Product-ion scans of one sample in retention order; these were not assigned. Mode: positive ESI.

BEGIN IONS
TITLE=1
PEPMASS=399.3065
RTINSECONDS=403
399.3061 100
296.2937 21
297.2961 3
78.0513 1
137.1374 1
323.1261 1
160.1163 1
397.2020 1
109.1074 1
85.1011 1
95.0835 1
298.3055 1
343.2123 1
190.9563 1
END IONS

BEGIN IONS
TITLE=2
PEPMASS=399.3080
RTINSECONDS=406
399.3072 100
296.2954 33
297.2973 4
174.1105 3
310.3039 3
152.0637 2
298.2984 2
242.0213 2
213.0510 2
105.0681 2
189.1586 2
208.9607 2
111.1173 2
280.2492 2
296.2489 2
196.9472 2
145.0975 2
245.0667 2
247.0863 2
149.1325 2
147.1048 1
219.2086 1
END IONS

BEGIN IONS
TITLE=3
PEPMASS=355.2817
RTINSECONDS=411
355.2819 100
263.2397 10
193.1221 9
353.3461 9
323.2093 8
110.1036 8
117.0728 8
91.0465 7
139.1155 7
213.1644 7
191.1770 6
221.1847 6
109.1000 6
139.1319 6
262.2584 6
83.0500 6
93.0699 6
107.0863 6
123.1219 6
239.1456 6
175.1549 6
81.0764 5
END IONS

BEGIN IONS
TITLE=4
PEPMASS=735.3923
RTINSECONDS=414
735.3929 100
311.2936 96
312.2950 28
283.2625 28
733.4528 28
177.1119 27
420.2205 22
732.6833 17
297.2836 14
298.2804 13
89.0609 13
551.2949 12
732.4394 12
178.1138 12
133.0857 12
452.2211 12
135.1187 11
310.2807 11
411.2089 11
184.0738 11
327.2003 11
606.3683 11
END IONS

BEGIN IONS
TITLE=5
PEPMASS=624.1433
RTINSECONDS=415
622.0291 100
283.2624 36
311.2935 25
177.1143 13
284.2664 11
477.9889 10
540.0054 10
393.9718 9
184.0742 8
558.0212 7
133.0873 7
109.1041 7
413.9822 6
274.9365 6
287.2010 6
175.0974 6
541.0248 6
455.9928 6
333.1919 5
435.3199 5
543.3481 5
269.2449 5
END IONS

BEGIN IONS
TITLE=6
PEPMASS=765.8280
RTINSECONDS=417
283.2611 100
311.2942 95
133.0861 32
177.1125 23
89.0602 19
312.2950 17
763.4587 16
284.2644 15
87.0429 12
178.1161 11
513.3495 10
227.1311 9
421.2433 9
117.0924 9
283.1750 9
267.1227 9
333.1850 8
195.1221 8
221.1355 8
228.1426 8
168.1066 8
232.1395 8
END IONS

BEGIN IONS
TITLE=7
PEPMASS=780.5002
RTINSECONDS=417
311.2939 100
312.2968 28
133.0861 22
177.1126 16
283.2619 15
283.1776 10
188.1014 8
131.0743 7
184.0743 6
89.0610 6
422.2367 6
95.0853 6
201.1110 6
219.1239 6
284.2660 6
481.2643 6
309.1981 5
333.1817 5
221.1354 5
178.1209 5
493.2594 5
657.3611 4
END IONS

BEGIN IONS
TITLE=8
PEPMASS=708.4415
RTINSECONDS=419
283.2625 100
311.2924 18
284.2654 17
133.0871 16
177.1119 10
706.4117 9
377.2154 7
221.1399 7
421.2381 6
283.1758 6
227.1288 6
706.4554 6
519.3354 6
281.2539 5
705.4135 5
437.2173 5
87.0415 5
708.4399 5
285.2663 5
210.1153 5
337.2810 5
219.1213 5
END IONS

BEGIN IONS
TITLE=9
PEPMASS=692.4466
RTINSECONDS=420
283.2623 100
311.2936 84
312.2971 35
177.1121 23
133.0851 22
284.2651 22
184.0705 14
689.4202 12
89.0613 12
227.1278 12
333.1879 11
125.0963 10
692.4363 10
97.1029 9
287.1467 9
375.1859 9
135.1186 9
259.2073 9
397.2205 9
95.0855 8
115.0655 8
283.1729 8
END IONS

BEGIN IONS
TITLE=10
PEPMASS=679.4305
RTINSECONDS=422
311.2926 100
283.2619 35
312.2970 23
177.1119 16
133.0868 14
677.4765 11
89.0614 10
184.0723 8
284.2645 7
377.2233 7
221.1352 6
178.1133 5
119.0874 5
124.0782 5
283.1743 5
139.1119 5
131.0866 4
212.1391 4
227.1319 4
676.3691 4
125.0970 4
371.2365 4
END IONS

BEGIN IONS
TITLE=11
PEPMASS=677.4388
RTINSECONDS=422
311.2928 100
312.2961 24
177.1110 16
133.0860 14
283.2625 9
675.3693 8
89.0597 7
221.1377 6
199.0949 4
144.0733 4
283.1728 4
115.0763 4
109.1019 3
239.1510 3
227.1285 3
171.1024 3
189.1131 3
525.2898 3
293.2112 3
175.0939 3
347.1728 3
437.2344 2
END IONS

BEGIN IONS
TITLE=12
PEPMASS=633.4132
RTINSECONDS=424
283.2604 100
311.2921 35
284.2701 25
631.4118 25
312.3047 21
631.3555 18
177.1120 17
184.0733 15
333.1665 14
434.3181 12
133.0857 12
87.0439 11
275.1621 10
419.2408 10
355.3097 9
601.3904 9
437.3299 9
596.4662 9
356.7263 8
449.7378 8
165.0910 8
219.0895 8
END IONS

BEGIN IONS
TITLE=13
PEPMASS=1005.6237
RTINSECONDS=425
311.2925 100
133.0858 20
312.2952 18
177.1105 11
283.1733 10
221.1373 9
283.2607 8
175.0949 6
89.0612 6
443.3678 6
313.3019 5
239.1507 5
146.0937 4
117.0899 4
265.1674 4
232.1277 4
377.2155 4
309.2816 4
115.0770 4
309.1836 4
201.1117 3
188.1004 3
END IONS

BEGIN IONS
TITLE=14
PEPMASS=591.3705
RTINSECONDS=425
283.2620 100
311.2914 74
589.4232 41
133.0859 34
284.2650 33
177.1130 25
89.0605 25
375.2054 22
189.1144 20
421.2439 19
312.2943 18
221.1368 17
377.2111 16
569.3104 16
285.2731 15
464.2585 14
333.1862 14
233.1168 13
151.0999 12
571.3179 12
313.2936 12
255.2140 11
END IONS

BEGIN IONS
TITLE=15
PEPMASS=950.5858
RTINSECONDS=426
311.2914 100
312.2955 25
133.0855 22
177.1106 14
89.0589 10
221.1382 6
87.0450 5
166.0876 4
283.1711 4
377.2079 4
144.0755 4
265.1623 3
210.1109 3
178.1142 3
313.2972 3
188.1009 3
219.1181 3
113.0599 3
190.1220 3
267.2683 3
595.3185 3
131.0706 2
END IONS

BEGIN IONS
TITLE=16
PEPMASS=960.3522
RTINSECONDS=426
311.2910 100
312.2948 23
133.0853 23
177.1110 19
221.1368 9
89.0602 9
313.2992 6
124.0801 5
377.2101 5
166.0901 4
232.1268 4
131.0682 3
309.2694 3
117.0922 3
168.1019 3
203.1252 3
267.1783 3
419.2267 3
254.1438 3
573.3337 3
243.1186 3
283.1715 3
END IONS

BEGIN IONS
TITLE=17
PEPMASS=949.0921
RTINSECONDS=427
311.2915 100
133.0853 30
312.2950 29
615.4159 17
177.1113 14
616.4194 12
89.0604 10
283.1717 7
188.1002 7
221.1357 5
254.1393 4
159.1006 4
199.0923 4
327.1989 4
617.4221 3
947.5598 3
265.1615 3
117.0910 3
463.2368 3
313.2977 3
421.2337 3
595.3240 3
END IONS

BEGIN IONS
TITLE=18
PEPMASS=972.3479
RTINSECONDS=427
311.2918 100
312.2930 38
133.0859 31
177.1095 19
283.2606 15
421.2323 11
89.0598 10
188.0991 9
113.0626 8
275.1982 8
87.0428 8
291.1831 7
131.0698 7
758.8364 6
159.0982 6
199.0934 6
626.0383 6
221.1122 6
903.5079 6
134.0947 6
243.1159 6
969.6671 6
END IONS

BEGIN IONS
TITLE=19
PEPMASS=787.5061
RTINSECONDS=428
283.2606 100
284.2624 31
311.2891 19
133.0853 16
177.1096 9
184.0729 6
377.2121 6
221.1398 5
89.0591 5
227.1282 5
785.4841 5
239.2327 5
312.2934 5
283.1693 5
787.5146 4
455.2391 4
681.4342 4
149.1326 4
117.0923 4
419.2372 4
102.0670 3
189.1087 3
END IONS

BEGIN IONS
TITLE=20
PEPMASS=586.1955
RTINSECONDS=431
311.2935 100
312.2971 19
133.0859 14
411.3625 12
177.1129 10
89.0611 8
283.1730 8
87.0452 7
283.2629 7
527.3494 5
377.2157 5
304.2620 5
175.0985 5
125.0958 4
525.2863 4
309.2770 4
331.1724 4
146.0945 4
479.2486 4
347.1756 4
481.2684 4
162.0434 4
END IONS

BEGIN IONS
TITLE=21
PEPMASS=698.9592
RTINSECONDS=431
283.2632 100
284.2660 25
311.2938 21
133.0855 10
177.1123 7
89.0606 6
312.2964 5
377.2158 5
285.2689 3
333.1861 3
221.1384 2
144.0764 2
END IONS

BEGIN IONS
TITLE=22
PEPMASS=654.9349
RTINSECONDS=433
283.2637 100
284.2669 21
311.2952 9
133.0864 6
177.1122 4
89.0604 3
377.2143 2
END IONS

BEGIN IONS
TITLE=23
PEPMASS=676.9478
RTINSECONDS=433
283.2634 100
284.2668 22
311.2953 17
133.0870 8
177.1128 5
312.2990 4
89.0602 4
377.2146 4
283.1772 3
87.0447 3
166.0873 2
421.2410 2
221.1386 2
END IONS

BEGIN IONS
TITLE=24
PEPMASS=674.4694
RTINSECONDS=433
283.2636 100
311.2946 29
284.2654 19
133.0856 17
89.0606 9
177.1124 8
312.2974 6
377.2137 3
333.1869 3
421.2407 3
283.1784 3
87.0434 2
109.1029 2
199.0940 2
657.3778 2
175.0969 2
END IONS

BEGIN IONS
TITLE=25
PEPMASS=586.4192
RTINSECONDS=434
283.2646 100
284.2676 20
133.0865 6
177.1133 4
285.2724 3
333.1882 2
89.0603 2
END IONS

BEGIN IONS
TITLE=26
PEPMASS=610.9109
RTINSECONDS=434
283.2650 100
284.2677 17
133.0867 3
177.1134 2
END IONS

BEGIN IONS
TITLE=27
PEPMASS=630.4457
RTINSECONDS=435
283.2647 100
284.2675 17
311.2961 12
133.0869 8
177.1136 4
377.2164 4
89.0617 3
312.2975 3
333.1883 3
END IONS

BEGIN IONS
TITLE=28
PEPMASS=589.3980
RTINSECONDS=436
283.2645 100
284.2675 19
133.0863 4
285.2698 3
377.2160 2
END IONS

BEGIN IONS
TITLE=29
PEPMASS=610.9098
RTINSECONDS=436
283.2642 100
284.2672 21
311.2945 7
133.0879 6
177.1117 3
221.1390 2
377.2153 2
312.3010 2
89.0594 2
END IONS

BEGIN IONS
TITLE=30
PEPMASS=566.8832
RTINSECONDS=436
283.2645 100
284.2675 18
133.0869 4
END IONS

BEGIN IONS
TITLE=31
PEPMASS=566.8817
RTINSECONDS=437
283.2634 100
284.2663 18
133.0865 3
89.0608 3
377.2136 2
END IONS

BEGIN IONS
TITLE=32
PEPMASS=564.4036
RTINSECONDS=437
283.2632 100
284.2662 18
133.0857 5
177.1129 2
377.2139 2
89.0611 2
END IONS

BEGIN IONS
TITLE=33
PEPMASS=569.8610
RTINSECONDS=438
283.2630 100
569.8584 46
284.2664 28
133.0872 5
333.1891 4
377.2150 3
89.0599 3
285.2692 3
311.2932 3
END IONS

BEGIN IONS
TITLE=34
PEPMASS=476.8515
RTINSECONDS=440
283.2627 100
284.2658 21
333.1868 3
133.0850 3
377.2125 2
89.0587 2
95.0859 2
END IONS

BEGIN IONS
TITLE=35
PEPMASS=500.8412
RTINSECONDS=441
283.2629 100
284.2661 18
133.0851 4
89.0597 4
377.2137 3
95.0851 2
END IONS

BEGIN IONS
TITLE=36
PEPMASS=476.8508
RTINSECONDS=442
283.2629 100
284.2651 27
251.0460 6
133.0865 6
307.1078 4
89.0603 4
95.0856 4
285.2731 3
377.2145 3
177.1107 3
455.2983 2
109.1016 2
87.0436 2
327.2833 2
END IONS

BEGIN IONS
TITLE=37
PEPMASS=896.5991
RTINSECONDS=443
896.5984 100
283.2628 9
284.2649 7
285.2702 3
133.0873 2
END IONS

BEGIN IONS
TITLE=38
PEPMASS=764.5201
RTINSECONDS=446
764.5212 100
311.2948 11
284.2654 7
283.2632 7
285.2710 5
133.0856 4
312.2990 3
227.1236 1
177.1167 1
762.4913 1
761.4893 1
507.2791 1
89.0629 1
END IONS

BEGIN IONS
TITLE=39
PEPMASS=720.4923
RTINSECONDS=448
720.4949 100
311.2945 76
283.2616 25
312.2964 17
133.0862 16
339.3220 15
284.2637 9
313.2983 9
718.4671 8
177.1120 8
347.2564 7
184.0737 7
419.2325 7
377.2163 6
227.1290 6
421.2345 6
254.1468 6
333.1848 6
375.1880 5
357.1897 5
124.0796 5
159.1029 5
END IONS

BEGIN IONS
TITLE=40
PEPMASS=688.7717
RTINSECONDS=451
311.2938 100
312.2982 28
686.4861 26
685.4847 24
283.2626 16
177.1105 16
133.0882 12
377.2116 11
89.0596 8
313.3003 6
339.3204 6
375.2070 6
287.1498 5
144.0794 5
389.2402 4
117.0924 4
283.1758 4
655.3604 4
87.0450 4
121.1012 4
551.3096 4
159.1181 4
END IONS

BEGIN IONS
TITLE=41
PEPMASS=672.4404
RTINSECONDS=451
311.2952 100
312.2984 23
133.0861 20
377.2156 14
283.2618 13
177.1115 10
339.3254 9
89.0612 7
227.1279 5
421.2398 5
221.1391 5
672.4314 5
513.3478 5
95.0875 4
109.1010 4
137.0991 4
333.1891 4
284.2641 4
137.1345 4
313.3014 4
604.3405 4
413.2608 4
END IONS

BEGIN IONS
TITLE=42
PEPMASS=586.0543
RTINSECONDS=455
584.3814 100
311.2937 98
312.2982 49
569.5310 43
177.1129 36
89.0612 29
283.2617 20
125.0945 17
153.0914 15
213.1233 15
315.1555 15
551.5210 15
97.1033 14
145.1035 14
87.0443 14
133.0887 14
570.5352 13
149.0941 13
437.2343 12
507.3614 12
313.2936 11
507.2728 11
END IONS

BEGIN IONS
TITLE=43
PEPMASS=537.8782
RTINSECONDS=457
89.0608 100
377.2151 89
177.1106 79
311.2955 71
465.3200 67
117.0920 54
133.0850 50
535.3412 49
465.2576 47
535.3883 47
179.1314 46
283.1704 43
536.3615 43
166.0857 41
437.2291 39
282.2780 37
457.3161 32
525.2856 32
421.2405 30
375.1968 30
479.2494 30
529.3774 30
END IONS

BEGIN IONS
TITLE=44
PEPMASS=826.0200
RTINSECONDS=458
311.2939 100
826.0181 43
283.2631 32
312.2969 23
823.5245 11
177.1116 11
133.0856 9
331.1710 8
284.2627 7
421.2382 7
89.0578 5
423.2949 5
184.0723 5
87.0449 5
377.2075 5
422.2914 5
144.0782 5
333.1881 4
421.2884 4
137.1353 4
312.2538 4
267.2656 4
END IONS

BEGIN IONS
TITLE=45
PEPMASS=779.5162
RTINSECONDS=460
311.2945 100
312.2969 24
133.0857 10
283.2628 7
313.2997 4
89.0602 4
177.1138 4
777.5376 3
421.2432 3
221.1397 3
333.1896 3
188.1036 3
377.2128 3
309.2753 2
283.1732 2
779.5167 2
END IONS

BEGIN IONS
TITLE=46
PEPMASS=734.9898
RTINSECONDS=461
311.2951 100
312.2983 25
133.0864 7
177.1128 5
89.0611 3
283.2635 3
313.3028 3
377.2176 3
421.2420 2
END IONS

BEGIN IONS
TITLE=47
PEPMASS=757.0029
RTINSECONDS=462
311.2948 100
312.2986 29
283.2628 11
133.0865 9
177.1125 7
313.2999 3
221.1370 3
377.2169 3
89.0618 3
184.0746 3
117.0914 2
267.2680 2
144.0757 2
309.2787 2
175.0968 2
444.3768 2
287.1501 2
485.2971 2
END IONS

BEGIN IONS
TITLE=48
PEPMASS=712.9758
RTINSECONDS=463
311.2949 100
312.2980 23
133.0863 7
177.1124 5
89.0610 3
313.3009 3
377.2148 2
421.2418 2
END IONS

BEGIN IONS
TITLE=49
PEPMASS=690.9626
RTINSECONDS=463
311.2949 100
312.2982 23
133.0865 5
177.1122 4
313.3009 3
END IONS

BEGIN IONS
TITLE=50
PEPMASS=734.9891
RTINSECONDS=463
311.2944 100
312.2982 27
283.2623 18
133.0857 11
177.1137 10
284.2661 4
199.0927 4
377.2144 4
221.1365 4
421.2394 4
313.2992 4
89.0589 4
333.1865 3
377.3041 3
657.3628 3
381.3005 2
117.0888 2
206.1011 2
672.4356 2
87.0431 2
END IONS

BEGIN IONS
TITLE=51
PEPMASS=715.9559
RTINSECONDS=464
311.2948 100
715.9551 66
312.2984 30
283.2630 8
133.0859 7
177.1129 7
313.2992 6
377.2142 5
333.1866 4
421.2406 3
221.1379 3
188.1025 3
89.0617 3
144.0780 3
166.0902 3
309.2787 3
175.0972 2
469.3111 2
END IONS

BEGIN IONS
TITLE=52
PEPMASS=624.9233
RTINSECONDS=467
311.2948 100
312.2977 18
133.0862 3
313.3003 2
177.1124 2
END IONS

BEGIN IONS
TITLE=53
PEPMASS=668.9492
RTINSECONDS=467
311.2935 100
312.2973 26
184.0739 20
133.0858 7
283.2619 5
377.2133 5
177.1133 4
665.4341 4
666.4332 3
89.0603 3
313.3023 3
125.0943 3
333.1833 3
87.0465 3
311.3534 2
529.3359 2
613.3425 2
125.0002 2
185.0777 2
END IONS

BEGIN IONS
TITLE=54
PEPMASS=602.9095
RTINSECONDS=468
311.2943 100
312.2975 18
133.0860 3
177.1123 2
END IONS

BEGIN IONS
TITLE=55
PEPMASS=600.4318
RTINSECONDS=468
311.2943 100
312.2975 18
133.0860 4
177.1120 4
END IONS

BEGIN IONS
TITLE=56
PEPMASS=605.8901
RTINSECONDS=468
311.2940 100
605.8881 83
312.2974 29
313.3004 4
133.0864 3
377.2139 3
177.1122 3
421.2390 3
END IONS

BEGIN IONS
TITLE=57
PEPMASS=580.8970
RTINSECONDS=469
311.2948 100
312.2979 20
133.0860 3
313.3000 2
377.2143 2
177.1119 2
END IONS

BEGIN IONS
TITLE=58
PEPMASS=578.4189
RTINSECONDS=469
311.2949 100
312.2977 17
133.0863 4
177.1124 2
END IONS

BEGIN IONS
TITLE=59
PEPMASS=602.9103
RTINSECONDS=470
311.2944 100
312.2969 26
133.0865 7
377.2141 4
89.0604 3
109.1023 3
177.1120 3
333.1889 3
313.3021 2
END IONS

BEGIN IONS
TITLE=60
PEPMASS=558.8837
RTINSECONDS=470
311.2949 100
312.2980 18
133.0867 3
313.3007 2
END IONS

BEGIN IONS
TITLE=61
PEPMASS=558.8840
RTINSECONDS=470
311.2947 100
312.2979 19
133.0859 3
313.2993 3
89.0605 2
END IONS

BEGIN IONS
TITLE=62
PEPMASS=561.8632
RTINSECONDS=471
311.2944 100
561.8619 56
312.2978 30
377.2153 5
313.3009 3
133.0862 3
499.3201 2
END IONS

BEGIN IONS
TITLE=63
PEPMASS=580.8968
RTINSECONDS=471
311.2932 100
312.2957 26
133.0878 10
377.2101 9
313.2997 7
579.3777 6
107.0864 4
89.0579 4
421.2413 4
378.2136 4
221.1381 4
178.1147 4
239.2290 3
333.1890 3
509.2831 3
136.1207 3
139.1133 3
406.7409 3
463.2495 3
137.0913 3
265.1525 3
109.0656 3
END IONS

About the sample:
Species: Homo sapiens
Instrument: maXis
Study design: Skin swab metabolomics from transplant recipients on immunosuppressant therapy. Swabs were taken from face, hand and axilla at two visits (clinic ). The design supports comparing body sites within the same subjects.
Side: Left
Clinical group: transplant recipients, chronic illness
Material: hand skin swab
Extract: methanol 100%
Time: lab visit
Method: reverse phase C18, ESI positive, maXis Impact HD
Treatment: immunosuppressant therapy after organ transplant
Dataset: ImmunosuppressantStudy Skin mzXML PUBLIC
